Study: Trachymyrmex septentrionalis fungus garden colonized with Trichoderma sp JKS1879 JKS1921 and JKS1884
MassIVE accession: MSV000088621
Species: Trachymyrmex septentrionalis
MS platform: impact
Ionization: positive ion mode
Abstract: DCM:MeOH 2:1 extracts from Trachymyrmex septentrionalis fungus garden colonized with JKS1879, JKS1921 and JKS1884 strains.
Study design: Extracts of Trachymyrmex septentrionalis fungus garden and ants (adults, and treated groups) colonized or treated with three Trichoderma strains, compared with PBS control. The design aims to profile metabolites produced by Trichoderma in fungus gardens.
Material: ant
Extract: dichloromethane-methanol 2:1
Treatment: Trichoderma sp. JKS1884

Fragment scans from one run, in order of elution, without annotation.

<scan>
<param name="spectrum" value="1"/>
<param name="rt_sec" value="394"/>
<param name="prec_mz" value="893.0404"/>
<masses>282.1472 296.1967 300.1547 381.2438 413.2397 414.2418 512.3072 513.3093 634.3920 635.3928 725.4201 726.4234 824.4955 875.5417</masses>
<heights>19.8 18.0 47.8 21.8 72.9 25.7 100.0 30.8 47.5 19.8 28.9 18.8 17.0 35.6</heights>
</scan>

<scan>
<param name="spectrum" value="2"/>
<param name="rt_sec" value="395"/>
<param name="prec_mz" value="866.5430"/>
<masses>284.1601 296.2007 369.2114 381.2487 397.2430 454.2632 496.3094 497.3152 608.3764 612.4084 613.4064 626.4086 709.4247 839.5464</masses>
<heights>36.1 29.2 21.5 44.0 58.3 35.4 100.0 43.6 24.1 54.5 30.8 23.6 21.0 20.6</heights>
</scan>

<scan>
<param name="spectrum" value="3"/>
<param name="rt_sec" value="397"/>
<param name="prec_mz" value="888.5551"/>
<masses>296.1967 300.1538 381.2487 413.2390 414.2394 512.3071 513.3108 523.3212 608.3754 626.4238 627.4258 739.4368 740.4373 853.5541</masses>
<heights>14.7 32.4 19.6 55.8 14.2 100.0 28.4 15.3 22.7 45.6 14.3 37.7 15.7 20.6</heights>
</scan>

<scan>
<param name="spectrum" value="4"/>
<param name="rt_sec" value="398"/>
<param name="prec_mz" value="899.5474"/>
<masses>300.1544 413.2399 414.2397 498.2915 512.3067 513.3068 514.3177 626.4183 648.4069 649.4081 739.4361 740.4403 875.5393 876.5402</masses>
<heights>34.9 59.6 10.2 13.8 100.0 35.4 9.5 16.8 35.2 11.3 32.3 13.0 37.5 13.2</heights>
</scan>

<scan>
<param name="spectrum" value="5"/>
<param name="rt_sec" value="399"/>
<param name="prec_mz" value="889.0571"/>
<masses>296.1944 300.1565 381.2483 413.2371 414.2427 498.2907 512.3084 513.3095 612.4075 626.4197 634.3905 725.4198 739.4377 875.5414</masses>
<heights>24.5 63.0 28.1 95.9 35.1 96.4 100.0 26.1 38.7 41.7 33.8 54.2 31.2 35.4</heights>
</scan>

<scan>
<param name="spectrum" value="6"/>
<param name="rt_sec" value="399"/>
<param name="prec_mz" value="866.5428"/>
<masses>284.1597 296.1973 381.2482 397.2430 412.2526 482.2959 483.2968 523.3260 608.3712 612.4072 613.4078 709.4266 710.4286 839.5368</masses>
<heights>41.7 26.4 26.7 53.6 16.9 100.0 21.5 21.1 27.6 47.5 16.1 53.6 18.4 27.0</heights>
</scan>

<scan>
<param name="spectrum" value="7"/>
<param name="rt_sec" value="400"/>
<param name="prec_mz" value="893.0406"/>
<masses>296.1960 300.1533 381.2448 413.2405 414.2453 498.2927 512.3052 513.3068 623.3942 626.4186 627.4372 634.3851 725.4177 726.4243</masses>
<heights>37.7 45.6 30.7 90.2 23.5 56.4 100.0 44.4 20.3 34.6 19.3 26.4 44.8 28.0</heights>
</scan>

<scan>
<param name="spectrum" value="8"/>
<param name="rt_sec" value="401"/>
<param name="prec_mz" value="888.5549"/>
<masses>296.1954 300.1541 381.2500 413.2382 512.3086 513.3104 537.3350 622.3933 626.4211 627.4225 725.4216 726.4191 824.4873 867.5689</masses>
<heights>17.1 27.4 23.3 56.4 100.0 31.4 15.6 24.5 41.5 17.9 31.6 11.2 13.5 17.0</heights>
</scan>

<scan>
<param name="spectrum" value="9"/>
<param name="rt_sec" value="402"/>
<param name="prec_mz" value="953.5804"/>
<masses>282.1818 355.1972 395.2644 440.2493 441.2523 523.3209 653.3637 654.3667 738.4152 739.4192 769.4843 770.4893 771.4930 851.5009</masses>
<heights>8.5 15.8 8.9 32.4 7.7 7.5 25.9 9.0 33.0 14.5 100.0 42.3 8.9 10.3</heights>
</scan>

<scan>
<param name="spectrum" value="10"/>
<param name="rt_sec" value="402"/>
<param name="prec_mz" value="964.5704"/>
<masses>355.1955 440.2459 441.2500 653.3594 654.3673 738.4117 739.4174 769.4794 770.4854 791.4619 792.4669 793.4713 851.5027 852.4993</masses>
<heights>24.2 35.9 8.4 19.5 11.5 26.5 10.1 18.0 10.2 100.0 39.7 15.8 11.4 8.1</heights>
</scan>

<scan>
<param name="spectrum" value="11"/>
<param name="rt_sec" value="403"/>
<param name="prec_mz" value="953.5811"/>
<masses>282.1806 355.1968 375.2236 395.2632 440.2487 441.2533 653.3642 654.3638 738.4166 739.4175 769.4821 770.4871 771.4870 851.4962</masses>
<heights>12.2 22.6 7.7 9.6 39.4 8.4 24.2 9.4 35.5 13.5 100.0 42.0 13.9 10.8</heights>
</scan>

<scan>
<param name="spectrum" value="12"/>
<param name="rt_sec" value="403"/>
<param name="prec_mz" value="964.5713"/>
<masses>355.2024 440.2505 441.2552 653.3677 654.3545 738.4127 739.4179 769.4871 770.4903 791.4669 792.4681 793.4728 851.5010 852.4962</masses>
<heights>31.8 30.2 9.3 30.7 11.2 32.1 14.4 28.6 9.2 100.0 52.2 20.1 19.8 9.4</heights>
</scan>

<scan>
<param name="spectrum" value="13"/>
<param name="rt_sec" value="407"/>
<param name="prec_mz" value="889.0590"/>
<masses>300.1566 381.2501 413.2392 498.2891 512.3069 513.3115 612.4088 613.4084 622.3925 626.4218 725.4189 739.4353 740.4410 853.5531</masses>
<heights>36.4 31.5 64.1 24.4 100.0 26.8 49.1 20.5 21.2 18.2 20.2 36.7 17.6 26.4</heights>
</scan>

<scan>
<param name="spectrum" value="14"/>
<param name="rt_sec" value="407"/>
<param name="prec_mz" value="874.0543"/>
<masses>284.1609 296.1951 381.2491 397.2426 412.2543 482.2973 496.3138 497.3182 608.3784 612.4103 613.4156 723.4380 724.4418 839.5383</masses>
<heights>44.0 15.7 27.4 64.5 15.6 17.1 100.0 23.4 23.6 37.2 15.7 27.1 16.2 23.0</heights>
</scan>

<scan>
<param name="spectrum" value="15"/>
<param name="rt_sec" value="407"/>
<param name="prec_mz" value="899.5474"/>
<masses>282.1443 300.1539 381.2496 413.2379 414.2412 498.2933 512.3068 513.3108 612.4048 634.3936 739.4362 740.4470 875.5419 876.5322</masses>
<heights>12.8 40.7 12.6 55.1 17.4 13.8 100.0 37.4 12.4 28.1 39.4 14.3 23.8 16.9</heights>
</scan>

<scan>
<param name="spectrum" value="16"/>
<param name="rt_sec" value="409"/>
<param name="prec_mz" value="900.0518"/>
<masses>215.1386 296.1941 300.1541 381.2451 413.2405 512.3053 513.3125 612.4138 613.4048 634.3816 739.4387 740.4429 838.5032 875.5369</masses>
<heights>13.2 24.7 47.9 16.4 59.8 100.0 26.1 20.4 12.1 26.6 44.2 16.0 12.6 23.5</heights>
</scan>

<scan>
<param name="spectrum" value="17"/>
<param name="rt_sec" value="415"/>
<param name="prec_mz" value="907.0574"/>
<masses>214.1206 284.3331 285.3325 296.1948 300.1588 413.2345 414.2373 512.3052 513.3046 648.4009 649.4044 739.4299 740.4366 889.5400</masses>
<heights>6.5 100.0 20.8 7.5 14.4 21.7 16.1 37.4 16.7 11.1 10.7 9.2 11.7 6.9</heights>
</scan>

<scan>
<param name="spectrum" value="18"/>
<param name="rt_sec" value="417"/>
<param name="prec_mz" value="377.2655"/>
<masses>109.1059 135.1226 145.0534 157.1055 158.1085 159.1169 160.1208 171.1163 185.1322 197.1332 218.1632 223.1486 250.1686 377.2694</masses>
<heights>17.6 10.5 6.6 100.0 18.1 33.1 19.6 15.7 8.2 16.8 6.6 8.4 9.2 13.1</heights>
</scan>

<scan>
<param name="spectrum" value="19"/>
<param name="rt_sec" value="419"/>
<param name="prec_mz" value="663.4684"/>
<masses>139.0852 184.0725 187.1151 243.1529 265.2740 294.1603 327.1258 352.2920 365.1891 519.2473 562.3896 622.0283 626.2499 663.4633</masses>
<heights>4.7 5.6 4.8 3.6 4.0 3.6 4.1 3.8 4.7 6.2 4.2 20.1 4.9 100.0</heights>
</scan>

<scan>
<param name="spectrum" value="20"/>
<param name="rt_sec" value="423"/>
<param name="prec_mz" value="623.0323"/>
<masses>289.9430 331.9547 351.9581 393.9702 395.9641 413.9765 415.9713 455.9876 475.9943 477.9885 540.0056 541.0091 558.0167 623.0327</masses>
<heights>6.3 11.1 6.6 21.6 4.8 14.8 14.2 18.9 19.3 42.4 100.0 12.6 32.4 97.1</heights>
</scan>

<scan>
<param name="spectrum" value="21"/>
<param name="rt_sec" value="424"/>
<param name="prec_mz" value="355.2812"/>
<masses>101.0675 109.1071 133.1065 184.0836 193.0730 212.2371 245.2421 257.2331 262.1020 284.1036 336.3609 338.3446 338.3815 355.2813</masses>
<heights>1.2 1.6 2.2 1.2 1.2 1.1 1.2 1.2 1.1 1.1 3.3 1.2 1.1 100.0</heights>
</scan>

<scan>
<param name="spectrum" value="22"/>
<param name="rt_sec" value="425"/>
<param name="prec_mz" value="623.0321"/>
<masses>289.9442 331.9521 351.9590 393.9694 413.9770 415.9727 455.9868 457.9816 475.9933 477.9891 540.0060 541.0087 558.0150 623.0328</masses>
<heights>5.0 9.6 7.1 17.7 10.6 10.8 15.8 5.3 15.9 33.6 89.3 10.8 27.6 100.0</heights>
</scan>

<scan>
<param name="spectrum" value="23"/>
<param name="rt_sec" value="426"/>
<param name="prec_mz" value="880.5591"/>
<masses>284.1601 285.1634 296.1930 381.2581 397.2460 398.2506 426.2662 496.3105 497.3145 537.3327 612.4034 622.3951 723.4385 853.5582</masses>
<heights>47.8 16.9 14.8 14.9 62.5 18.2 14.4 100.0 38.9 11.3 51.5 23.4 40.7 18.4</heights>
</scan>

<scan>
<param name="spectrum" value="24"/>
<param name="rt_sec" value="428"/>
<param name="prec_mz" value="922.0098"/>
<masses>170.9901 206.1879 255.1044 287.1196 298.3455 333.0033 337.2716 363.1712 453.9468 520.4734 528.7836 565.9572 784.8443 922.0098</masses>
<heights>4.1 3.8 4.3 3.8 14.4 4.9 4.5 4.1 4.4 4.7 4.1 4.7 5.5 100.0</heights>
</scan>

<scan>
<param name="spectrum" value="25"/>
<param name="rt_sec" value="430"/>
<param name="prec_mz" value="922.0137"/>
<masses>186.0795 205.1603 221.1513 239.1127 298.3478 299.3617 325.2216 337.2732 338.2779 351.2484 381.2249 463.9971 536.6015 922.0103</masses>
<heights>3.5 3.5 3.8 3.7 10.1 4.1 4.3 4.8 3.5 3.5 4.0 3.5 4.5 100.0</heights>
</scan>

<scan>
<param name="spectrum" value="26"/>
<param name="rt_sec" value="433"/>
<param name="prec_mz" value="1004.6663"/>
<masses>107.0949 204.0881 303.1699 349.1178 381.1136 413.1818 582.5502 584.5493 623.2293 758.5332 759.5042 759.5513 1001.8867 1004.6653</masses>
<heights>2.0 1.6 1.6 2.3 1.5 1.6 2.0 2.3 1.8 2.9 2.6 1.7 2.0 100.0</heights>
</scan>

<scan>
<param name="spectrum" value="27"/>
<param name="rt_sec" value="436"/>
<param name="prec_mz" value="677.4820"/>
<masses>156.0192 173.1211 176.9918 181.0532 184.0744 225.1178 312.9451 321.0978 452.3306 500.4551 523.2864 619.3834 675.5178 677.4792</masses>
<heights>2.4 1.7 1.7 2.6 13.6 1.9 1.8 1.9 1.8 1.9 1.8 1.7 1.8 100.0</heights>
</scan>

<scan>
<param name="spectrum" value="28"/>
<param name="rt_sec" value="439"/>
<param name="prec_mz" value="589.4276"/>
<masses>125.0111 165.1640 185.0832 220.0311 249.1815 288.1982 307.2650 334.2130 393.3392 411.3594 412.3666 558.0231 586.0486 589.4269</masses>
<heights>1.3 1.2 1.7 1.2 1.3 1.2 2.7 2.4 1.3 7.8 1.7 4.1 1.6 100.0</heights>
</scan>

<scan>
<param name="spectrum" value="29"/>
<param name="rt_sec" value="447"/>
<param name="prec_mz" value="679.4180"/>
<masses>125.0033 184.0752 185.0765 186.0768 219.1761 267.1211 323.1833 677.4071 679.4210</masses>
<heights>1.9 74.8 4.0 1.0 1.4 0.8 1.0 2.5 100.0</heights>
</scan>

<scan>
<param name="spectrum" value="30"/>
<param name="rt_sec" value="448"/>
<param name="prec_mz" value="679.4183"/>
<masses>184.0747 185.0769 186.0793 437.3201 679.4190</masses>
<heights>100.0 8.3 1.0 1.1 52.7</heights>
</scan>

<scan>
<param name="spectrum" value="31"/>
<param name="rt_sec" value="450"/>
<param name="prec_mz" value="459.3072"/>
<masses>123.1236 124.0905 178.1632 202.1083 217.1899 231.1401 247.1595 315.2092 317.2488 381.3151 394.2442 419.2281 457.3427 459.3053</masses>
<heights>4.9 6.4 7.3 5.0 10.9 6.5 6.6 5.2 8.2 5.7 6.9 5.6 12.4 100.0</heights>
</scan>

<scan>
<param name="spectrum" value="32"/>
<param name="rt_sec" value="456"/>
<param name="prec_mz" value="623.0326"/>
<masses>331.9526 351.9594 353.9578 393.9707 413.9780 415.9702 455.9854 475.9912 477.9886 481.4219 540.0053 541.0078 558.0182 623.0317</masses>
<heights>11.2 9.5 7.4 26.3 15.4 13.2 22.6 25.4 43.1 9.5 100.0 12.3 36.9 99.4</heights>
</scan>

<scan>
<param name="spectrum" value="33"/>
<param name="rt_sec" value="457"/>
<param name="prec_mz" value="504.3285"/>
<masses>190.1228 208.1345 216.1043 218.1148 236.1315 254.1397 332.1825 333.1841 392.2030 444.3076 445.3040 446.3131 448.2635 504.3241</masses>
<heights>15.6 8.6 10.4 12.4 34.2 12.1 17.6 12.6 14.4 58.5 16.8 8.1 7.6 100.0</heights>
</scan>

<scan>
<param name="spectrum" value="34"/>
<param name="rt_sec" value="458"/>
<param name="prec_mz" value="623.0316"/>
<masses>289.9447 331.9530 351.9597 393.9710 413.9767 415.9715 455.9883 457.9858 475.9931 477.9884 540.0068 541.0074 558.0181 623.0330</masses>
<heights>5.7 9.9 8.8 21.9 16.7 14.1 17.6 5.8 20.2 37.2 100.0 10.0 31.0 92.6</heights>
</scan>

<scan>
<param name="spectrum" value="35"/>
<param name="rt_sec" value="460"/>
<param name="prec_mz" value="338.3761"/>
<masses>111.1083 184.0716 194.0806 224.1264 248.0759 254.2912 256.1247 295.1540 336.1960 336.3478 338.3762</masses>
<heights>3.7 3.8 3.6 7.6 3.2 4.0 3.3 3.8 3.3 4.7 100.0</heights>
</scan>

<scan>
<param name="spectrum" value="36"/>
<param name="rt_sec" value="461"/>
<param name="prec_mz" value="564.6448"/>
<masses>113.0973 205.1688 253.1320 257.1209 260.1246 283.2821 289.1907 310.3102 312.3633 340.3887 486.3465 561.4311 562.6368 564.6411</masses>
<heights>1.2 1.5 1.7 1.3 1.4 1.4 1.4 1.9 1.9 2.5 1.4 1.2 3.5 100.0</heights>
</scan>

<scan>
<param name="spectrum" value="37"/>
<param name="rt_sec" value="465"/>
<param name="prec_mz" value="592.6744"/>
<masses>109.1047 110.1097 172.1178 182.1178 191.1043 284.3244 296.3293 458.2284 531.2303 533.2325 576.6194 590.3738 590.6602 592.6717</masses>
<heights>2.8 1.7 2.0 1.7 1.4 3.2 2.0 1.5 4.3 1.7 1.5 1.6 5.8 100.0</heights>
</scan>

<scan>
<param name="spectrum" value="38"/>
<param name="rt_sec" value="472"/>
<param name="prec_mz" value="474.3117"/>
<masses>136.0626 174.0336 191.1043 250.0627 251.0430 251.0687 306.1242 307.1314 308.1268 362.1863 363.1739 364.1999 418.2510 419.2509</masses>
<heights>5.9 6.7 5.8 49.9 6.6 6.9 76.5 4.8 5.5 100.0 6.3 7.0 8.2 7.7</heights>
</scan>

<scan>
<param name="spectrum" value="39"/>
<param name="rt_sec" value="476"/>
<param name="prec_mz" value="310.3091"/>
<masses>107.0785 109.1054 111.1248 121.1009 135.1181 143.0899 149.0773 156.1381 172.1851 226.2514 227.1058 275.2744 292.2979 310.3081</masses>
<heights>26.2 61.6 44.1 30.4 30.8 26.6 27.0 27.4 37.3 27.4 31.9 25.1 24.7 100.0</heights>
</scan>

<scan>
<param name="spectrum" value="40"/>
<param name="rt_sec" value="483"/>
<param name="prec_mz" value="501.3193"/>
<masses>107.0551 149.0654 151.1115 163.1133 279.1231 289.0993 340.3878 345.1621 401.2250 402.2193 457.2824 458.3024 499.3716 501.3191</masses>
<heights>2.0 3.5 1.2 2.0 2.5 2.5 1.1 4.6 12.5 2.6 2.2 1.2 1.1 100.0</heights>
</scan>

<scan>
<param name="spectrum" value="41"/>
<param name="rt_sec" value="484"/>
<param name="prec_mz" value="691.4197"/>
<masses>109.1060 121.1047 123.1199 127.0034 156.0704 178.1633 184.0740 185.0789 186.0881 187.1451 551.5106 575.4869 689.4669 691.4130</masses>
<heights>1.1 1.1 1.1 1.2 1.4 1.2 100.0 10.4 1.8 1.0 1.5 1.1 1.5 13.7</heights>
</scan>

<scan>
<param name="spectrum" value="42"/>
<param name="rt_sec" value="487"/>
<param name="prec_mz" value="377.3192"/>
<masses>107.0912 135.1182 142.0823 149.1349 157.1038 158.1080 159.1200 160.1231 171.1177 197.1340 209.1319 237.1604 251.1802 377.3189</masses>
<heights>4.6 3.7 4.8 10.7 100.0 8.7 45.1 6.0 8.8 6.9 3.7 3.4 6.1 55.5</heights>
</scan>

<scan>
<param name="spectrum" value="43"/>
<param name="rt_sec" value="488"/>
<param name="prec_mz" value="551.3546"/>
<masses>139.0794 167.0723 183.0588 185.0827 186.0885 267.2702 268.2705 296.3290 297.3362 379.2125 437.2210 439.2331 491.3334 551.3553</masses>
<heights>26.4 31.8 7.6 100.0 10.9 23.9 8.0 36.2 8.3 11.8 7.7 7.9 20.5 76.3</heights>
</scan>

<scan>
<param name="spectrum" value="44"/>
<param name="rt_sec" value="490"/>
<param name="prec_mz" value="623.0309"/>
<masses>289.9443 331.9545 351.9619 393.9695 413.9765 415.9730 455.9885 457.9813 475.9940 477.9893 540.0063 541.0095 558.0163 623.0323</masses>
<heights>6.2 12.5 8.2 21.0 15.5 13.4 24.5 5.7 18.4 36.8 100.0 11.2 32.6 95.6</heights>
</scan>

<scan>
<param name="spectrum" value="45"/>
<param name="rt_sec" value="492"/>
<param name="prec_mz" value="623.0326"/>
<masses>289.9441 331.9531 351.9597 393.9714 413.9743 415.9742 455.9875 457.9840 475.9916 477.9889 540.0051 541.0084 558.0167 623.0318</masses>
<heights>5.5 10.1 8.2 22.4 14.1 13.8 18.8 6.2 23.4 42.0 95.1 11.2 32.9 100.0</heights>
</scan>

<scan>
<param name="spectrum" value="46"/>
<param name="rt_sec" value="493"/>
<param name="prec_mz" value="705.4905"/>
<masses>184.0742 207.1003 223.1334 263.1253 423.2328 463.2663 464.2685 487.2661 488.2687 557.3456 575.3552 576.3570 617.4002 618.4100</masses>
<heights>26.7 24.5 14.1 25.2 18.8 57.1 13.4 100.0 19.6 24.1 56.3 18.9 52.7 15.0</heights>
</scan>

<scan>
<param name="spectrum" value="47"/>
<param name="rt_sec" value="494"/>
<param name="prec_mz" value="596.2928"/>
<masses>149.0966 284.3266 311.2857 341.3933 393.3050 441.2071 497.2768 498.2804 536.6102 592.6763 593.6768 594.6192 594.6754 596.2922</masses>
<heights>2.5 5.2 2.8 2.3 2.4 2.2 7.1 2.6 3.2 13.1 100.0 10.0 21.6 88.5</heights>
</scan>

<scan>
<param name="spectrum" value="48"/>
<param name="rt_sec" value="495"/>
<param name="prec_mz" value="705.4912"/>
<masses>184.0754 207.0981 223.1312 263.1258 335.1460 335.2198 405.2240 423.2349 435.2339 463.2681 475.2688 487.2670 557.3400 575.3561</masses>
<heights>100.0 38.6 28.5 37.7 24.2 30.4 26.5 38.9 34.9 34.5 21.5 83.5 32.7 74.3</heights>
</scan>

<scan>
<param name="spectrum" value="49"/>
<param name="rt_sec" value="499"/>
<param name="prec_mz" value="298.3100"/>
<masses>117.0766 140.1432 147.0794 148.1255 161.1394 187.1507 201.1345 201.2048 207.1395 214.0825 255.1373 298.3089</masses>
<heights>3.8 8.7 4.1 5.2 5.6 4.6 9.1 5.1 6.8 4.0 5.2 100.0</heights>
</scan>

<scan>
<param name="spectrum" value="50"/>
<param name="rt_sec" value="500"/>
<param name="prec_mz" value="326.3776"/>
<masses>97.1078 102.0975 116.1114 122.0978 123.1205 125.0038 178.1625 206.1892 284.2944 284.3309 285.2969 309.3200 324.3214 326.3765</masses>
<heights>3.3 3.3 2.2 2.1 3.4 3.3 1.9 4.8 12.2 5.6 4.2 5.3 2.1 100.0</heights>
</scan>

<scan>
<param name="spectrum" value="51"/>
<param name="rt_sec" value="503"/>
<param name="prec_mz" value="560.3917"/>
<masses>163.1152 181.1271 190.1259 208.1331 219.1759 236.1295 252.1257 254.1400 388.2439 448.2686 449.2625 500.3704 501.3734 560.3897</masses>
<heights>9.5 7.5 15.9 8.0 8.5 41.7 11.8 10.3 19.3 28.8 7.3 33.6 8.6 100.0</heights>
</scan>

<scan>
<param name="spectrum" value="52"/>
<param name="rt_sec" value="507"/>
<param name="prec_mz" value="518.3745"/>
<masses>249.0674 305.1294 306.1338 361.1914 362.1946 363.1948 417.2543 418.2560 419.2594 473.3181 474.3219</masses>
<heights>8.9 32.3 6.1 100.0 21.4 2.4 33.9 9.0 1.3 9.1 2.4</heights>
</scan>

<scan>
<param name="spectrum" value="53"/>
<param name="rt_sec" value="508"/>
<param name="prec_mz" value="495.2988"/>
<masses>111.0858 123.1197 187.0367 200.0048 239.2298 270.3159 296.3395 300.3245 327.0767 350.3442 478.5213 492.5586 493.5172 495.2997</masses>
<heights>3.4 4.1 3.2 3.5 4.3 4.8 3.6 4.1 3.6 5.1 4.1 6.9 3.5 100.0</heights>
</scan>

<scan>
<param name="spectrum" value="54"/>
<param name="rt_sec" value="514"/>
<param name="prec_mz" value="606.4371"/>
<masses>137.1348 190.1266 217.1231 235.1333 258.1496 276.1584 296.3297 322.1603 323.3371 336.1816 352.3982 364.1697 434.2810 494.3136</masses>
<heights>27.2 43.9 57.7 68.6 68.2 100.0 32.5 41.6 24.2 44.5 38.6 27.7 27.8 31.2</heights>
</scan>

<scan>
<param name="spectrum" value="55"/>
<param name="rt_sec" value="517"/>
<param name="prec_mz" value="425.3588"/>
<masses>156.1745 175.1461 272.2944 273.2966 282.2998 300.3290 301.3266 338.3779 339.3844 340.3874 356.3880 357.4109 408.4625 425.3595</masses>
<heights>1.8 1.2 19.1 3.4 0.9 4.0 1.5 15.6 2.3 2.0 15.8 2.3 1.0 100.0</heights>
</scan>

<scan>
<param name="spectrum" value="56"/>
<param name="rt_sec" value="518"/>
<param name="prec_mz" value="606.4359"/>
<masses>192.0678 217.1220 235.1356 258.1528 276.1593 277.1629 304.1530 322.1643 323.1689 388.2848 434.2883 435.2891 546.4202 606.4388</masses>
<heights>5.1 6.3 4.8 7.4 34.9 5.0 21.7 100.0 18.7 6.2 18.2 5.7 5.8 6.3</heights>
</scan>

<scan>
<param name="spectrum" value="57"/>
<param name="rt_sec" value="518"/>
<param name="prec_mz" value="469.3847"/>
<masses>133.1049 159.1978 165.0556 181.1063 212.2409 305.1296 312.3286 356.4027 361.1899 452.5194 466.5343 467.4950 467.5407 469.3876</masses>
<heights>5.5 7.7 6.2 6.0 6.1 5.2 7.3 6.9 6.0 5.2 63.8 18.0 45.6 100.0</heights>
</scan>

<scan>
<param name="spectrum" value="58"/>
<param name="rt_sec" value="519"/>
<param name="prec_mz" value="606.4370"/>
<masses>189.1299 216.1388 217.1266 276.1582 277.1609 286.1423 296.3299 304.1550 322.1647 323.1667 388.2809 416.2775 434.2903 546.4084</masses>
<heights>7.0 5.7 12.4 45.2 10.1 5.7 7.4 32.3 100.0 18.6 5.6 5.4 31.4 8.3</heights>
</scan>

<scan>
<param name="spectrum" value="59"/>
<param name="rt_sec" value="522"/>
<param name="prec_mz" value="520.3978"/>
<masses>149.0997 163.1133 190.1238 191.1086 208.1348 209.1185 232.1330 250.1441 251.1497 278.1373 296.1498 362.2629 408.2753 520.3987</masses>
<heights>8.0 4.0 10.7 31.5 4.8 6.1 15.7 100.0 11.3 19.0 22.9 3.5 13.6 27.7</heights>
</scan>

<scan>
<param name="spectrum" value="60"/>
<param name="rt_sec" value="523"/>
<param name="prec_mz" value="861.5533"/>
<masses>149.0624 163.1146 415.1744 416.1768 471.2355 472.2409 527.2995 528.3021 563.2280 564.2292 581.2372 619.2924 675.3569 731.4183</masses>
<heights>7.1 10.1 100.0 23.6 79.7 19.3 72.5 22.1 18.5 7.0 12.4 9.8 10.3 11.2</heights>
</scan>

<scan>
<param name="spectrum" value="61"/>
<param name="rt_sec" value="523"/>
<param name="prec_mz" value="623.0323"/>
<masses>289.9444 331.9536 351.9582 393.9692 413.9756 415.9709 455.9857 457.9819 475.9917 477.9879 540.0054 541.0098 558.0152 623.0311</masses>
<heights>8.3 10.9 10.5 24.2 15.6 16.5 21.7 6.4 24.7 41.4 100.0 10.8 36.4 94.5</heights>
</scan>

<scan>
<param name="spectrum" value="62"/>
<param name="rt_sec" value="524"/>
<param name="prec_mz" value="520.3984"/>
<masses>149.0992 163.1140 190.1240 191.1083 192.1126 208.1351 209.1187 232.1338 250.1438 251.1469 278.1392 296.1486 408.2729 520.3960</masses>
<heights>12.4 6.2 14.4 26.1 6.6 5.9 6.3 14.1 100.0 13.6 17.4 20.3 9.3 14.2</heights>
</scan>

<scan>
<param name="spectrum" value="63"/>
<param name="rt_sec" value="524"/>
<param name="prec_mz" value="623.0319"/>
<masses>331.9537 351.9590 393.9698 413.9763 415.9710 455.9861 457.9818 475.9936 477.9879 540.0052 541.0071 558.0162 620.7053 623.0325</masses>
<heights>11.0 8.9 25.4 14.7 13.5 19.9 5.8 22.5 39.9 100.0 11.4 35.1 6.2 88.6</heights>
</scan>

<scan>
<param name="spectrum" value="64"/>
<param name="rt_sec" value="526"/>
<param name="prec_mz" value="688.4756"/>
<masses>234.1470 244.1301 251.0896 262.1446 290.1349 305.1690 308.1491 516.3273 517.3305 576.3506 628.4518 629.4609 686.4490 688.4753</masses>
<heights>4.7 8.0 16.1 8.6 5.3 5.3 24.4 17.7 4.6 14.4 29.9 8.3 7.3 100.0</heights>
</scan>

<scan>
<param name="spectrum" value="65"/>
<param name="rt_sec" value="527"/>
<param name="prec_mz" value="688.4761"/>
<masses>251.0928 262.1425 290.1387 308.1469 309.1527 404.2013 516.3309 517.3251 576.3496 626.4382 628.4556 629.4602 686.4504 688.4777</masses>
<heights>5.8 6.8 7.5 21.6 6.8 7.1 19.1 6.3 13.9 4.4 25.2 10.3 13.5 100.0</heights>
</scan>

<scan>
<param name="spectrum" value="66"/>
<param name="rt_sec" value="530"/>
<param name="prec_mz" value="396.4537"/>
<masses>119.0901 157.1035 200.2334 228.2668 270.3215 282.3169 284.3324 338.3867 340.3180 340.3873 356.3860 380.4196 381.4169 396.4546</masses>
<heights>2.1 2.0 2.8 5.8 1.9 1.7 8.3 5.0 2.0 2.9 3.4 11.2 3.6 100.0</heights>
</scan>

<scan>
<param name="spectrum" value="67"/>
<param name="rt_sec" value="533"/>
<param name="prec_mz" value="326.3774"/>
<masses>109.1036 140.0281 149.1388 153.1283 189.0471 214.1027 280.2937 283.3177 284.3291 291.1103 302.0510 310.1103 324.3200 326.3771</masses>
<heights>7.4 7.2 7.4 5.4 5.4 6.5 7.0 10.1 6.8 5.6 5.8 6.6 20.1 100.0</heights>
</scan>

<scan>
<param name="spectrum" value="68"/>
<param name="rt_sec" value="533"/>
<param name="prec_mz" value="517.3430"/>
<masses>149.0629 177.1289 181.0479 251.0471 252.0462 270.3181 295.1143 307.1102 309.1044 363.1748 364.1787 407.2295 419.2343 515.4448</masses>
<heights>19.1 19.7 22.6 79.2 44.2 21.5 17.9 92.1 20.6 100.0 28.9 26.5 38.6 21.3</heights>
</scan>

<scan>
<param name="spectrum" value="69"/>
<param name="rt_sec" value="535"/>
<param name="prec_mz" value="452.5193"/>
<masses>97.1071 109.1072 151.1565 200.2421 201.2458 239.2476 284.3263 300.3250 301.3257 338.3761 339.3802 379.3704 450.5007 452.5171</masses>
<heights>2.8 3.1 2.1 3.2 3.9 2.3 3.1 27.3 3.2 3.2 2.2 3.5 5.5 100.0</heights>
</scan>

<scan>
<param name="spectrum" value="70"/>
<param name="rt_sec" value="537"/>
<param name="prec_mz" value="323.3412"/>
<masses>105.0758 219.0611 221.1601 281.0928 321.3224</masses>
<heights>80.9 82.4 89.7 83.8 100.0</heights>
</scan>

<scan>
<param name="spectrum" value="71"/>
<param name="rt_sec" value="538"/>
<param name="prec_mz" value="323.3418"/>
<masses>96.0841 97.1088 149.0231 153.0570 209.0773 210.2225 229.0042 264.1239 268.1244 280.1963 321.3159 323.3423</masses>
<heights>4.9 5.2 4.8 5.3 4.9 4.4 4.9 4.6 5.0 6.9 14.6 100.0</heights>
</scan>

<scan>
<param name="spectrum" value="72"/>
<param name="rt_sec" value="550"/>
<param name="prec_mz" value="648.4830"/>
<masses>188.1101 190.1248 226.1211 245.1156 276.1626 286.1440 287.1471 304.1537 322.1642 350.1606 378.2255 406.2249 434.2890 648.4849</masses>
<heights>20.3 77.4 19.1 21.8 17.1 100.0 23.1 49.2 29.8 24.8 67.7 29.8 13.5 16.5</heights>
</scan>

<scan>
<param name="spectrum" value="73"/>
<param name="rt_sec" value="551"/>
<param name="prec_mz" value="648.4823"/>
<masses>190.1238 226.1278 245.1199 286.1441 287.1451 304.1528 322.1683 350.1557 378.2247 434.2870 462.2886 490.3530 519.3667 648.4803</masses>
<heights>62.8 15.9 38.2 100.0 22.7 60.8 38.0 17.8 48.4 22.0 24.4 20.8 31.0 16.0</heights>
</scan>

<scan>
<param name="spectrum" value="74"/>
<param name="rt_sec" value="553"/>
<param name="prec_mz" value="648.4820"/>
<masses>188.1087 190.1243 245.1181 286.1433 304.1543 305.1565 322.1644 350.1607 378.2259 406.2199 434.2892 462.2859 490.3497 648.4733</masses>
<heights>30.9 50.7 25.3 100.0 71.1 21.8 44.6 22.6 36.1 20.8 25.0 20.3 23.2 30.3</heights>
</scan>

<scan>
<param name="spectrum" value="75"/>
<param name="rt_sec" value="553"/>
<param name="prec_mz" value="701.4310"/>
<masses>109.1078 184.0793 195.1420 223.0692 276.2702 282.2835 370.3159 386.2838 387.2043 563.5006 631.5016 698.4554 699.4729 701.4324</masses>
<heights>4.0 4.5 4.8 4.1 6.3 4.9 3.7 3.8 4.0 3.5 3.3 5.5 4.2 100.0</heights>
</scan>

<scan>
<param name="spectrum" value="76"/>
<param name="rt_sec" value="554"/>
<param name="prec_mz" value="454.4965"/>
<masses>97.1080 187.0402 188.0482 200.2376 256.2974 282.3146 284.3347 300.3274 301.2972 301.3290 356.3855 396.3707 400.4209 452.5185</masses>
<heights>2.4 3.2 1.8 2.1 1.9 8.8 3.5 100.0 2.4 19.0 2.0 2.0 3.2 75.6</heights>
</scan>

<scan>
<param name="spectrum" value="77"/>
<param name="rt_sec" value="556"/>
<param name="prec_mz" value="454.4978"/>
<masses>109.1057 187.0369 200.2433 282.3139 284.3275 298.3015 300.3261 301.3300 310.3455 329.3594 336.3696 338.3677 392.4025 452.5169</masses>
<heights>2.8 4.2 4.3 9.4 1.8 2.4 100.0 21.0 2.0 1.8 2.0 1.9 2.0 62.0</heights>
</scan>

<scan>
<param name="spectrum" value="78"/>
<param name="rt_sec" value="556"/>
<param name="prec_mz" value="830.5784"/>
<masses>270.1531 288.1580 295.1201 306.1703 316.1613 332.1503 334.1640 352.1731 353.1829 718.4385 770.5555 771.5563 828.5574 830.5798</masses>
<heights>6.2 6.7 6.7 5.1 6.7 4.3 14.0 12.2 4.6 4.4 14.5 6.9 7.2 100.0</heights>
</scan>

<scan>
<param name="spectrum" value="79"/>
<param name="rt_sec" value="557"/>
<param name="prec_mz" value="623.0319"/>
<masses>331.9548 351.9594 393.9683 413.9776 415.9715 455.9863 457.9846 475.9939 477.9890 540.0067 541.0079 558.0161 620.7053 623.0327</masses>
<heights>12.4 7.8 24.0 16.5 16.4 16.4 6.8 23.5 34.4 100.0 12.3 30.1 11.2 75.5</heights>
</scan>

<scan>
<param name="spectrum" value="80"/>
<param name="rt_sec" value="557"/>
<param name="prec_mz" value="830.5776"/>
<masses>260.1653 288.1588 306.1700 316.1542 332.1466 334.1638 335.1653 352.1736 598.4101 658.4199 770.5519 771.5581 828.5583 830.5754</masses>
<heights>3.0 5.9 5.6 3.5 2.9 16.1 5.4 6.2 3.9 4.2 15.4 6.0 6.5 100.0</heights>
</scan>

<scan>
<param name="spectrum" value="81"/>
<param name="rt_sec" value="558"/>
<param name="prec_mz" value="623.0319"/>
<masses>331.9532 351.9613 393.9698 413.9777 415.9716 455.9855 457.9823 475.9928 477.9894 540.0057 541.0113 558.0178 620.7054 623.0328</masses>
<heights>10.2 7.3 23.4 13.2 11.4 20.0 6.5 19.8 39.8 88.9 9.8 31.1 10.3 100.0</heights>
</scan>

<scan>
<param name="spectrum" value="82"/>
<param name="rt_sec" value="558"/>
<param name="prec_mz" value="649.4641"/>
<masses>167.0704 195.0673 213.0770 214.0815 365.1919 423.1914 477.3124 535.3201 537.3387 538.3440 589.4443 590.4489 647.4510 649.4648</masses>
<heights>4.4 12.5 49.2 5.6 5.5 6.1 14.3 13.1 22.0 6.1 13.8 7.7 28.6 100.0</heights>
</scan>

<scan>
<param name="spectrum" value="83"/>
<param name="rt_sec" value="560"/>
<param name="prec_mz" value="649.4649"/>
<masses>177.0586 195.0670 213.0775 214.0818 305.1672 423.1979 477.3169 535.3243 537.3398 538.3344 589.4433 590.4488 647.4496 649.4624</masses>
<heights>7.4 13.7 78.1 9.6 7.7 9.2 16.5 23.4 14.9 7.6 27.2 9.6 52.1 100.0</heights>
</scan>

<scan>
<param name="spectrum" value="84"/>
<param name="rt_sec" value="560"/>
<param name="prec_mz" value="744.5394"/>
<masses>244.1316 262.1434 290.1369 305.1732 308.1499 309.1530 460.2664 572.3990 573.3921 632.4152 684.5162 685.5199 742.5261 744.5392</masses>
<heights>4.4 3.4 3.6 5.3 21.7 5.9 3.7 10.2 4.3 8.3 15.1 8.3 11.1 100.0</heights>
</scan>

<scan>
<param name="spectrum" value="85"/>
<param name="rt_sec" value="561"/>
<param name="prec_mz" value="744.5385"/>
<masses>244.1328 262.1455 290.1411 305.1740 308.1490 309.1514 460.2650 572.3898 573.3958 632.4148 684.5154 685.5214 742.5208 744.5390</masses>
<heights>8.1 4.3 5.8 4.9 25.8 6.7 5.9 15.5 5.6 10.5 22.9 9.4 11.3 100.0</heights>
</scan>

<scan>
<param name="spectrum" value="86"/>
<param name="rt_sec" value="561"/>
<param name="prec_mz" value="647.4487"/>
<masses>193.0493 195.0661 211.0610 213.0756 304.1519 363.1757 423.1922 475.3026 477.3169 535.3215 537.3303 587.4253 589.4332 647.4493</masses>
<heights>13.1 10.7 74.4 42.2 10.4 15.3 13.1 19.2 12.3 33.3 13.5 27.5 15.4 100.0</heights>
</scan>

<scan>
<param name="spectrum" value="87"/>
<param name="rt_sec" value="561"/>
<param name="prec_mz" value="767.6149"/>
<masses>216.1399 234.1508 244.1302 251.0908 260.1327 262.1417 280.1543 290.1390 306.1346 308.1486 309.1480 326.1604 512.3518 706.6474</masses>
<heights>10.8 12.2 11.2 7.3 6.1 13.5 13.5 8.2 9.5 100.0 18.4 6.8 5.6 6.6</heights>
</scan>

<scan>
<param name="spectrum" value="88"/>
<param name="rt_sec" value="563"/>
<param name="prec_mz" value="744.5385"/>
<masses>196.2042 208.2081 251.0919 262.1432 290.1440 308.1478 326.1600 572.3887 630.3973 632.4141 684.5175 685.5276 742.5208 744.5391</masses>
<heights>6.0 18.6 28.9 5.0 6.3 15.0 5.1 10.6 4.6 9.3 15.3 5.6 8.8 100.0</heights>
</scan>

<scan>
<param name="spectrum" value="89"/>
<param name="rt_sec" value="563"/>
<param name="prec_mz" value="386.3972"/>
<masses>131.1348 267.2744 282.3155 283.3218 284.3300 285.3344 299.0813 300.3247 301.3294 323.3307 338.3796 339.3828 368.3858 369.3975</masses>
<heights>2.9 3.2 100.0 21.6 87.9 20.6 2.7 98.5 22.6 6.7 10.7 4.4 13.5 3.1</heights>
</scan>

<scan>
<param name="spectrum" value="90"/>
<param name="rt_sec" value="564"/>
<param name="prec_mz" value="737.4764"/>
<masses>147.1219 234.1534 244.1289 262.1439 280.1515 290.1433 306.1353 308.1475 309.1522 326.1634 575.4260 577.4296 597.5054 737.4797</masses>
<heights>5.7 4.7 4.0 6.1 4.0 5.9 6.7 33.2 7.5 8.0 18.1 5.0 5.1 100.0</heights>
</scan>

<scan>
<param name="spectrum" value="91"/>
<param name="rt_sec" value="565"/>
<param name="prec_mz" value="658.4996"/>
<masses>206.1918 264.1253 370.2335 416.2390 432.2353 434.2527 435.2575 544.3585 545.3627 546.3788 547.3805 548.3829 656.4851 658.5020</masses>
<heights>3.8 2.6 2.6 3.8 13.9 12.0 2.6 23.4 10.8 34.3 13.2 3.1 52.9 100.0</heights>
</scan>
